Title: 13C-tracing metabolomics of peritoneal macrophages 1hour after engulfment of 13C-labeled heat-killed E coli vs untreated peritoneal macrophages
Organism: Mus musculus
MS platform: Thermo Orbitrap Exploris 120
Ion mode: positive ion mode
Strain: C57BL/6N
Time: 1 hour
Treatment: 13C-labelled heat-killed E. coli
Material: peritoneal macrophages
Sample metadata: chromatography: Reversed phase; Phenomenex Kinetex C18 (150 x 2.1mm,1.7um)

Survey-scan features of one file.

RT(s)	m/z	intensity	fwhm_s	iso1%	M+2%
124	367.209	7.7e4	1	-	-
124	508.376	7.7e4	2	-	-
124	239.201	7.5e4	6	-	-
124	281.295	9.1e5	1	18	-
124	766.575	6.9e5	16	48	-
124	298.347	6.1e5	2	21	-
124	744.591	4.2e5	17	-	-
124	719.579	3.4e5	17	-	-
124	260.168	2.7e5	2	-	-
124	718.538	2.7e5	23	-	-
124	437.193	2.6e5	2	-	-
124	854.569	1.8e5	11	-	-
124	210.185	1.5e5	2	-	-
124	608.393	1.4e5	5	-	-
124	179.093	1.2e5	2	-	-
124	376.306	1.1e5	1	-	-
124	330.337	1.1e5	1	-	-
124	610.335	1.1e5	17	-	-
124	528.257	9.3e4	2	-	-
124	344.791	7.6e4	3	-	-
124	785.085	7.0e4	3	-	-
124	89.843	6.8e4	14	-	-
124	488.311	6.8e4	2	-	-
124	344.215	5.6e4	4	-	-
125	115.050	3.3e5	1	-	-
125	112.087	1.8e5	2	-	-
125	243.195	1.3e5	3	-	-
125	418.280	1.1e5	2	-	-
125	323.183	8.6e4	2	-	-
125	95.061	8.5e4	3	-	-
125	733.558	9.8e5	21	-	-
125	774.602	3.5e5	25	-	-
125	792.591	3.5e5	18	-	-
125	76.039	2.2e5	3	-	-
125	423.236	1.8e5	2	-	-
125	225.149	1.4e5	2	-	-
125	759.638	1.4e5	20	-	-
125	818.607	1.3e5	11	-	-
125	445.314	1.1e5	5	-	-
125	357.348	1.0e5	1	-	-
